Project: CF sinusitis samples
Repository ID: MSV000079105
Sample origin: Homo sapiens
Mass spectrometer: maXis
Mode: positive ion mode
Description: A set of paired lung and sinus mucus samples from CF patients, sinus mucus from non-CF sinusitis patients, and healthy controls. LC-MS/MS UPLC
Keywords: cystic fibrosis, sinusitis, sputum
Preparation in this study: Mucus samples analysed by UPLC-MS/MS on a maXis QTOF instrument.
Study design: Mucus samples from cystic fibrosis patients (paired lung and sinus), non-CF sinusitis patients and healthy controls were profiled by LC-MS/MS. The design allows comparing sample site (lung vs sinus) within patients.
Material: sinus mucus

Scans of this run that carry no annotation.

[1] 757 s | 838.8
**strong** 566.9	498.9	430.9	362.9	294.9	227.0
**weak** 702.8	589.9	568.9	533.5	501.9	499.9	431.9	400.3	364.9	363.9	294.5	242.9	229.0	184.1	174.9	159.0

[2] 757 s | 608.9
**strong** 336.9	271.0	227.0	201.0	159.0
**weak** 606.3	534.9	532.5	477.3	466.9	435.4	427.9	368.2	330.9	282.3	268.9	221.1	195.1	174.9	135.0	130.0	71.1

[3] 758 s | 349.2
**strong** 349.2	154.0
**weak** 349.5	347.3	347.2	275.2	232.1	230.1	218.0	150.1	150.1	122.1	64.2

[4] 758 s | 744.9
**strong** 741.5	608.9	595.9	540.9	540.9	503.4	474.9	472.9	469.9	404.9	401.9	381.3	362.9	336.9	295.0	237.1	228.0	227.0	201.0	159.0	145.0	122.1

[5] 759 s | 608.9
**strong** 336.9	271.0	227.0	201.0
**weak** 605.9	576.4	554.6	461.3	423.9	414.5	295.2	288.9	269.3	251.1	229.0	202.0	201.3	199.0	198.0	159.0	135.0	130.0

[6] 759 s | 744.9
**strong** 676.9	644.3	608.9	583.9	540.9	473.9	472.9	471.0	469.9	453.9	430.9	404.9	401.9	362.9	336.9	336.0	266.0	235.1	228.0	226.9	197.1	135.0

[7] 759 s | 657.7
**strong** 227.0	159.0	150.1
**weak** 657.9	657.5	591.5	582.9	504.6	490.9	437.2	387.2	377.2	366.9	362.9	336.9	321.0	293.2	266.0	229.0	215.0	201.0	151.1

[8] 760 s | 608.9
**strong** 227.0	201.0
**weak** 606.4	594.6	577.4	522.6	385.9	379.3	357.9	336.9	297.3	266.0	263.1	249.1	228.0	203.0	202.0	197.0	159.0	155.6	135.0	130.0

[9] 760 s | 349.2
**strong** 349.2
**weak** 349.4	347.3	347.2	108.0

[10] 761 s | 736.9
**strong** 670.6	634.9	499.9	498.9	430.9	294.9	245.0	242.9	227.0	227.0
**weak** 647.8	634.7	601.2	567.8	537.9	520.1	469.9	459.9	440.1	395.0	315.0	184.1

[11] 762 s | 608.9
**strong** 404.9	336.9	271.0	266.0	227.0	201.0
**weak** 522.1	474.9	472.9	447.9	406.0	339.0	334.9	329.1	294.9	289.3	269.0	237.1	229.0	228.0	202.0	163.1

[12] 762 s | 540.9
**strong** 227.0	201.0	198.0	159.0	135.0	130.0
**weak** 541.1	539.3	538.3	508.5	507.2	483.5	472.2	336.9	266.0	263.1	254.3	230.9	222.0	202.0	187.1	144.0

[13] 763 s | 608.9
**strong** 472.9	404.9	336.9	271.0	266.0	227.0	201.0
**weak** 571.9	455.2	443.9	406.9	339.2	336.0	294.9	267.0	245.0	203.5	198.0	167.1	160.0	136.1	135.0

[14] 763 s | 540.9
**strong** 541.3	540.9	539.0	436.5	266.0	227.0	226.3	201.0	159.0	159.0	135.0
**weak** 371.9	369.2	339.2	337.1	314.0	313.0	298.9	282.3	229.0	198.0	130.0

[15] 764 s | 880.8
**strong** 722.3	605.9	563.5	542.9	540.9	518.4	474.9	472.9	469.9	430.9	404.9	401.9	362.9	361.0	351.0	336.9	266.0	266.0	227.0	201.0	184.1	159.0

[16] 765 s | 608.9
**strong** 397.2	336.9	284.3	271.0	266.0	228.0	227.0	201.0	159.0
**weak** 608.9	497.9	430.9	401.9	363.9	339.9	339.1	337.0	333.9	329.2	277.1	267.0	174.9

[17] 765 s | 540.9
**strong** 227.0	201.0	159.0	130.0
**weak** 506.6	465.3	434.9	370.2	366.9	334.9	266.0	251.2	251.1	244.0	237.1	198.0	148.0	145.1	136.0	135.0	124.1	123.0

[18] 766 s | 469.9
**strong** 467.8	434.2	296.3	286.0	281.1	266.0	244.9	227.1	227.0	210.1	201.0	198.0	194.9	184.1	181.1	131.0	130.0
**weak** 468.4	362.2	222.0	159.0	130.5

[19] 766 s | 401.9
**strong** 385.2	334.2	313.2	283.3	267.1	227.0	201.0	198.0	189.1	159.0	150.1	130.0	130.0	91.0
**weak** 266.0	241.1	228.9	171.1	131.0	123.8

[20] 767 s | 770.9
**strong** 430.9	362.9	294.9	227.0
**weak** 770.9	766.8	665.8	646.4	570.8	566.9	431.9	407.0	364.9	363.0	306.2	228.0	218.9	198.0	184.1	176.9	160.0	159.0

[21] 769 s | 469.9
**strong** 470.3	382.1	330.9	301.1	266.0	227.0	200.9	198.0	173.1	159.0	150.1	131.0	130.0	123.0
**weak** 412.1	337.0	321.2	282.9	262.9	244.9	222.9	133.0

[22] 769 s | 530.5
**strong** 530.5	528.8	362.9	267.1	245.1	227.0	216.9	201.0	159.0	130.0
**weak** 530.4	528.3	528.3	527.4	430.9	421.9	390.9	329.3	244.0	229.0	205.1	135.0

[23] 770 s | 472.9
**strong** 471.3	470.3	443.1	417.3	405.3	359.1	335.2	310.0	285.1	270.1	266.0	265.1	243.9	226.9	222.0	201.0	195.1	159.0	149.0	135.0	130.0	91.0

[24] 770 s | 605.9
**strong** 336.9	266.0	227.0	201.0	198.0	159.0
**weak** 581.4	557.2	541.3	430.9	389.9	368.9	367.9	334.0	298.9	267.0	267.0	266.2	263.9	193.0	130.0	109.1

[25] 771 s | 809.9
**strong** 710.4	709.4	549.1	472.9	469.9	430.9	411.1	401.9	375.0	362.9	336.9	333.9	294.9	266.0	264.3	228.0	227.0	201.0	198.0	159.0	151.1	150.1

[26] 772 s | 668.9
**strong** 665.8	566.9	532.9	498.9	462.9	430.9	396.9	362.9	336.9	227.0	159.0	135.0
**weak** 634.9	465.2	447.9	407.2	397.0	381.3	329.2	244.1	243.9	201.0

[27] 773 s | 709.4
**strong** 709.4	644.6	639.4	603.4	542.9	538.9	536.8	472.9	467.2	437.2	436.9	430.9	369.1	368.9	368.9	353.3	353.2	336.9	301.0	271.0	227.0	159.0

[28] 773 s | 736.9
**strong** 533.2	498.9	430.9	362.9	271.0	227.0
**weak** 702.9	624.8	601.9	530.9	499.9	461.9	432.0	422.9	393.9	379.9	336.9	266.0	242.9	228.0	209.1	198.0

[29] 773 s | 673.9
**strong** 643.3	514.9	460.8	404.9	385.2	355.2	336.9	335.1	310.0	298.9	266.0	254.1	239.1	230.9	227.0	202.0	201.0	174.9	168.2	161.0	159.0	130.0

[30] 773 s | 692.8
**strong** 690.8	659.4	628.4	543.9	503.9	367.0	362.9	354.9	353.1	352.9	336.9	301.1	298.9	288.0	277.9	276.9	227.0	218.9	216.9	198.1	159.0	157.1

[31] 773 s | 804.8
**strong** 802.7	739.2	681.8	636.8	530.8	495.0	472.9	462.9	430.9	411.9	404.0	401.9	381.3	378.9	375.9	336.9	326.9	271.0	259.9	228.0	227.0	201.0

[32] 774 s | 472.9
**strong** 471.3	441.3	423.8	371.2	330.9	312.9	299.1	274.9	266.0	263.2	227.0	207.1	202.0	201.0	183.1	159.0	135.0	133.0	131.0	130.0	116.1	91.0

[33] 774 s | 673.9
**strong** 443.9	362.9	336.9	294.9	271.0	266.0	227.0	201.0	130.0	107.0
**weak** 579.9	498.9	485.3	401.9	298.9	268.0	267.0	244.0	243.9	242.9	198.0	137.1

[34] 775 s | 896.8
**strong** 824.0	767.8	722.8	612.9	611.9	566.9	556.9	488.9	440.1	430.9	422.9	420.9	294.9	281.9	271.0	266.0	228.0	227.0	227.0	159.0	150.1	135.1

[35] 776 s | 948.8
**strong** 608.9	605.9	591.5	587.9	540.9	537.9	498.9	472.9	470.9	432.9	430.9	404.9	362.9	336.9	229.0	227.0	203.1	159.0	150.1
**weak** 627.9	574.1	201.1

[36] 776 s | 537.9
**strong** 537.6	535.8	497.3	420.9	362.2	277.0	266.0	254.3	244.0	242.9	227.0	216.9	201.0	199.0	198.0	175.0	162.9	149.0	136.0	134.0	133.0	130.0

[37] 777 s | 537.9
**strong** 537.6	367.9	282.3	270.3	240.9	227.0	227.0	216.9	212.1	201.0	198.0	159.0	133.0	130.0	91.0
**weak** 483.5	284.3	266.0	255.9	254.3	237.0	193.0

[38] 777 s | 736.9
**strong** 670.6	530.9	430.9	379.9	362.9	355.0	242.9	227.0
**weak** 712.8	647.9	644.8	590.0	570.9	538.6	531.4	498.9	401.9	398.9	397.9	297.1	201.0	150.1

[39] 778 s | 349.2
**strong** 349.2
**weak** 349.2	347.6	347.2	305.2	261.1	205.1	157.6	148.1	108.0

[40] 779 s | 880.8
**strong** 659.6	540.9	472.9	404.9	401.9	366.9	362.9	336.9	266.0	242.9	227.0	200.9	159.0	150.1
**weak** 880.7	769.6	474.9	469.9	430.9	294.9	216.9	135.0

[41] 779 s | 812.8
**strong** 608.9	540.9	227.0	150.1
**weak** 792.7	742.9	660.8	543.0	507.9	474.9	469.9	430.9	404.9	402.0	363.0	362.9	337.0	294.9	242.9	200.9	151.1	135.1

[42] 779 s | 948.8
**strong** 898.6	774.5	711.4	608.9	605.9	543.8	540.9	521.9	472.9	469.9	430.9	406.0	404.9	401.9	362.9	336.9	271.0	265.1	228.0	227.0	200.9	105.0

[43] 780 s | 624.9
**strong** 624.6	622.1	472.9	400.9	366.9	356.0	352.9	336.9	294.9	276.9	269.0	266.0	252.3	230.9	227.0	219.1	218.9	216.9	201.0	195.0	159.0	150.1

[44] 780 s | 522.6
**strong** 522.6
**weak** 522.8	522.3	462.3	454.3	450.2	418.2	385.2	336.9	280.2	270.3	263.2	254.9	230.9	221.2	201.0	182.1	176.1	159.0	141.0	135.0	130.0

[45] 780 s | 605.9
**strong** 227.0	201.0
**weak** 603.3	596.9	473.3	466.2	415.0	401.1	387.2	382.3	356.9	337.3	336.9	335.1	265.1	255.1	245.1	199.0	159.0	130.0	121.0	119.0

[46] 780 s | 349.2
**strong** 349.2	349.1	217.1
**weak** 333.2	307.2	230.1	189.0	182.9	165.2

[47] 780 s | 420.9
**strong** 421.2	419.3	419.2	403.3	375.2	327.0	308.9	265.1	255.1	229.0	228.0	227.0	221.2	216.9	201.0	197.1	168.1	162.1	161.0	159.0	130.0	123.0

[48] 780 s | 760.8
**strong** 758.6	608.9	489.9	488.9	470.4	453.2	430.9	388.8	362.9	352.9	294.9	286.9	273.2	229.0	228.0	227.0	216.9	184.1	163.0	159.0	135.0	91.0

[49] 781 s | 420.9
**strong** 419.3	419.2	345.2	342.9	325.1	319.2	288.0	230.9	227.0	218.9	216.9	201.0	197.1	195.1	159.0	147.0	123.0	118.0
**weak** 418.3	353.3	150.1	148.0

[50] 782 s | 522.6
**strong** 522.6
**weak** 522.4	520.8	510.8	485.3	464.5	421.2	368.9	336.9	317.2	311.1	282.3	271.3	270.3	260.9	254.3	251.0	230.9	226.9	201.0	198.2	159.0

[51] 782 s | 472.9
**strong** 471.4	471.3	354.9	273.1	270.3	202.0	201.0	198.0	172.1	159.0	141.0	136.1	135.0	133.0	130.0	128.1
**weak** 471.2	329.2	321.1	263.1	245.0	131.0

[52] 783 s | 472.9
**strong** 473.2	472.8	470.8	444.8	444.5	405.2	399.2	332.9	298.9	251.0	230.9	227.0	201.0	198.0	172.1	150.1	135.0	133.0	130.0
**weak** 471.3	470.3	159.0

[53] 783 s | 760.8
**strong** 422.9	362.9	352.9	310.2	294.9	242.9	227.0	218.9	216.9	184.1
**weak** 760.8	660.8	608.9	566.9	522.6	488.9	417.9	407.0	354.9	288.0	281.1	271.0

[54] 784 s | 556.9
**strong** 557.3	538.8	512.8	502.9	481.0	427.0	366.9	366.9	361.1	348.9	336.9	321.1	290.9	229.0	227.0	216.9	201.0	159.0	150.0	91.0
**weak** 230.9	202.0

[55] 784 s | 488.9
**strong** 487.2	457.8	457.7	366.9	353.1	230.9	227.0	216.9	162.9	159.0	151.0	150.1	149.1	141.0	91.0
**weak** 399.2	309.9	299.9	298.9	262.9	240.9	201.0

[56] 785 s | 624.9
**strong** 227.0	216.9
**weak** 588.9	502.9	487.4	466.9	434.9	422.9	408.9	366.9	352.9	336.9	330.9	314.2	271.0	240.1	230.9	218.9	202.0	201.0	161.0	159.0

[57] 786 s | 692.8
**strong** 430.9	420.9	362.9	352.9	229.0	227.0	216.9	201.0
**weak** 583.4	555.2	429.9	399.9	368.9	336.9	298.9	294.9	286.9	283.0	276.9	266.0	160.0	159.0

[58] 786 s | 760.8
**strong** 540.9	420.9	404.9	362.9	353.0	352.9	336.9	227.0	201.0	184.1	159.0
**weak** 621.4	614.8	540.3	524.6	472.9	367.2	272.0	233.1	228.0	216.9	150.1

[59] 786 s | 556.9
**strong** 366.9	336.9	228.0	227.0	216.9	201.0	159.0	141.0
**weak** 554.9	502.9	486.3	465.5	434.9	406.9	358.9	311.0	309.9	298.9	271.0	230.9	161.0	151.0

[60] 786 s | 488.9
**strong** 315.2	312.9	298.9	270.9	248.9	243.1	230.9	227.0	216.9	201.0	162.9	159.0	148.9
**weak** 489.3	487.2	470.3	392.2	313.1	269.1	242.9	141.0	135.0
